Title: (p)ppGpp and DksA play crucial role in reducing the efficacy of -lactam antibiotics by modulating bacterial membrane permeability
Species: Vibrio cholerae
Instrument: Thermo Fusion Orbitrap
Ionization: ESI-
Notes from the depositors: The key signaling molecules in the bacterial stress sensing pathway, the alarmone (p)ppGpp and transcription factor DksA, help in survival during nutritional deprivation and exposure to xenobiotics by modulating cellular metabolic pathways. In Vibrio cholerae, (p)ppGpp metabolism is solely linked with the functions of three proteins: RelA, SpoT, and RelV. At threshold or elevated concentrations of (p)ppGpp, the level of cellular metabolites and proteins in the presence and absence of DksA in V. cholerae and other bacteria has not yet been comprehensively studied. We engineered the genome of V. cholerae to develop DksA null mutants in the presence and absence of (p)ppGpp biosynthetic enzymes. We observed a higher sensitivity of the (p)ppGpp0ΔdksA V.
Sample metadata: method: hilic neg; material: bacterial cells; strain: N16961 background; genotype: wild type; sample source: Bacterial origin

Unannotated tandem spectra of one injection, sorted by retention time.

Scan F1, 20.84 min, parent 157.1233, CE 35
dominant [above 50% of base peak]: 59.014

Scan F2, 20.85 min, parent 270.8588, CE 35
dominant [above 50% of base peak]: 59.013; 64.011; 74.981; 76.948; 80.022; 101.886; 132.946; 157.143

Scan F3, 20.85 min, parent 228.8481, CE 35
dominant [above 50% of base peak]: 59.013; 84.914; 92.927; 114.020; 123.981; 182.826; 227.218

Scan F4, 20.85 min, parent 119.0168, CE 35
dominant [above 50% of base peak]: 59.014

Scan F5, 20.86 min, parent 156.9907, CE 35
dominant [above 50% of base peak]: 59.014

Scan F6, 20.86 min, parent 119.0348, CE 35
dominant [above 50% of base peak]: 59.014

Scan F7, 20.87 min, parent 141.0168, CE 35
dominant [above 50% of base peak]: 59.014

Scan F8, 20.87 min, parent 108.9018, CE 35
dominant [above 50% of base peak]: 71.035; 72.200; 82.369

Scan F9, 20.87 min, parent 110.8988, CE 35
dominant [above 50% of base peak]: 51.358; 54.706; 57.597; 58.548; 63.385; 102.912; 103.837

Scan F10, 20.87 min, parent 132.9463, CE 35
dominant [above 50% of base peak]: 59.013
intermediate [10-50%]: 53.926; 57.951; 65.095; 95.095

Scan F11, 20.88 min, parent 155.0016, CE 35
dominant [above 50% of base peak]: 59.014
minor [below 10%]: 76.970

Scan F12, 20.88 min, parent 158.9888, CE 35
dominant [above 50% of base peak]: 59.014
minor [below 10%]: 60.993; 61.018

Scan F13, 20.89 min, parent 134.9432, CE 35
dominant [above 50% of base peak]: 59.013; 99.925
intermediate [10-50%]: 73.102; 83.963; 90.935; 98.899

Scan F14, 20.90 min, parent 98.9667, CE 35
dominant [above 50% of base peak]: 60.993
intermediate [10-50%]: 50.426; 55.590; 55.929; 85.516; 86.386

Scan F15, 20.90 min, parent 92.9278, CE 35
dominant [above 50% of base peak]: 59.013
intermediate [10-50%]: 51.680; 57.492; 65.014; 65.178; 68.425

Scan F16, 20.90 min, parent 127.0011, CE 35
dominant [above 50% of base peak]: 59.014
intermediate [10-50%]: 57.623; 58.096; 63.413; 63.420; 70.681; 72.579; 81.908; 88.768; 96.214; 96.601

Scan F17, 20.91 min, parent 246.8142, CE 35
dominant [above 50% of base peak]: 108.902
intermediate [10-50%]: 59.013; 102.131; 110.899; 112.895; 144.031; 175.076; 176.083

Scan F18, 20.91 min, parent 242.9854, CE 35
dominant [above 50% of base peak]: 59.014

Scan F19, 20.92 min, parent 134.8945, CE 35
dominant [above 50% of base peak]: 134.894
intermediate [10-50%]: 59.013; 99.925; 107.050

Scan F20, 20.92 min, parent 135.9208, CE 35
dominant [above 50% of base peak]: 61.988
intermediate [10-50%]: 68.953; 98.955; 104.070; 107.058; 125.112; 128.842

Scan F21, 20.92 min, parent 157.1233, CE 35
dominant [above 50% of base peak]: 59.014

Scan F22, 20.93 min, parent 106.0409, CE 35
dominant [above 50% of base peak]: 59.014
intermediate [10-50%]: 60.017; 65.004; 65.014

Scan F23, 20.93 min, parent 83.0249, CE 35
dominant [above 50% of base peak]: 50.625; 51.336; 58.971; 60.572; 66.309; 73.724

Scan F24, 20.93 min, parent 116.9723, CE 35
dominant [above 50% of base peak]: 59.013; 99.925
intermediate [10-50%]: 101.103

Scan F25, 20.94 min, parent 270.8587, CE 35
dominant [above 50% of base peak]: 59.013; 71.022; 74.028; 132.956; 150.003; 151.082; 178.028; 185.894; 232.949

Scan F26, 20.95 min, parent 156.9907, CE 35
dominant [above 50% of base peak]: 59.014

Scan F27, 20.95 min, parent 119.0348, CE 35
dominant [above 50% of base peak]: 59.014

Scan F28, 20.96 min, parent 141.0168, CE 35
dominant [above 50% of base peak]: 59.014

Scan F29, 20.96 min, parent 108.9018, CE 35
dominant [above 50% of base peak]: 55.899; 56.009; 74.520

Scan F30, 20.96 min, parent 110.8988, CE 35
dominant [above 50% of base peak]: 53.174; 59.676; 78.807; 90.407; 97.986

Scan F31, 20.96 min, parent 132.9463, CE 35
dominant [above 50% of base peak]: 59.014
intermediate [10-50%]: 53.710; 56.152; 58.107; 65.535; 66.854; 68.513; 74.208; 85.703; 88.293; 99.936; 101.691; 108.155; 125.859; 126.311

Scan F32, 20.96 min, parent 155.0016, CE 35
dominant [above 50% of base peak]: 59.014
minor [below 10%]: 76.970

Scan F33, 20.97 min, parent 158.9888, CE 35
dominant [above 50% of base peak]: 59.014
minor [below 10%]: 60.017; 60.993; 61.018

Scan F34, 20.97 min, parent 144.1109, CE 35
dominant [above 50% of base peak]: 59.013; 61.988; 87.092; 99.925; 111.132; 135.057; 144.111

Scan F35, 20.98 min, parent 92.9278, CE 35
dominant [above 50% of base peak]: 59.013
intermediate [10-50%]: 53.410; 55.171; 68.328; 78.025; 86.800

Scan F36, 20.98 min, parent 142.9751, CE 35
dominant [above 50% of base peak]: 59.014
minor [below 10%]: 80.916

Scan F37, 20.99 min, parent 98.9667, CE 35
dominant [above 50% of base peak]: 60.993
intermediate [10-50%]: 60.951; 69.018; 79.015

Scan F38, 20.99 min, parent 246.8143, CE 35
dominant [above 50% of base peak]: 108.901
intermediate [10-50%]: 110.899; 130.169; 175.076; 187.043; 219.175

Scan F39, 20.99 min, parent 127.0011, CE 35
dominant [above 50% of base peak]: 59.014
intermediate [10-50%]: 65.302; 74.805; 76.831; 94.963; 120.533

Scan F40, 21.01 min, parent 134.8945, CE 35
dominant [above 50% of base peak]: 134.894
intermediate [10-50%]: 51.990; 59.013; 99.925; 107.050

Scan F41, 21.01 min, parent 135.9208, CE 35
dominant [above 50% of base peak]: 61.988
intermediate [10-50%]: 96.901
minor [below 10%]: 73.005; 98.058

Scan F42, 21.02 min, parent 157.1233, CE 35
dominant [above 50% of base peak]: 59.014

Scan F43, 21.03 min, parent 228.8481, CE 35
dominant [above 50% of base peak]: 51.053; 67.032; 92.927; 174.839; 209.947; 216.228

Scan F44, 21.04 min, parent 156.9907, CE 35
dominant [above 50% of base peak]: 59.014

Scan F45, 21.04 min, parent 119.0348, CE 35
dominant [above 50% of base peak]: 59.014

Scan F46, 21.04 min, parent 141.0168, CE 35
dominant [above 50% of base peak]: 59.014

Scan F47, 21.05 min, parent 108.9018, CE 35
dominant [above 50% of base peak]: 52.009; 55.997; 57.871; 68.407; 69.190; 69.760; 75.620; 85.842; 85.846; 94.055

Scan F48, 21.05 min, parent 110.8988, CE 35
dominant [above 50% of base peak]: 50.671; 52.986; 56.573; 62.248; 65.289; 77.844; 81.743; 91.446; 99.677; 106.091

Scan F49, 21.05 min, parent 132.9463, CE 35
dominant [above 50% of base peak]: 59.014
intermediate [10-50%]: 55.349; 56.051; 67.213; 74.176; 81.080; 112.540; 122.167

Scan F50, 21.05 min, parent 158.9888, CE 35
dominant [above 50% of base peak]: 59.014
minor [below 10%]: 60.017; 60.993; 61.018

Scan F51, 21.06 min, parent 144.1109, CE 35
dominant [above 50% of base peak]: 59.949; 61.988; 66.011; 83.870; 99.853; 144.110
intermediate [10-50%]: 55.949; 85.992
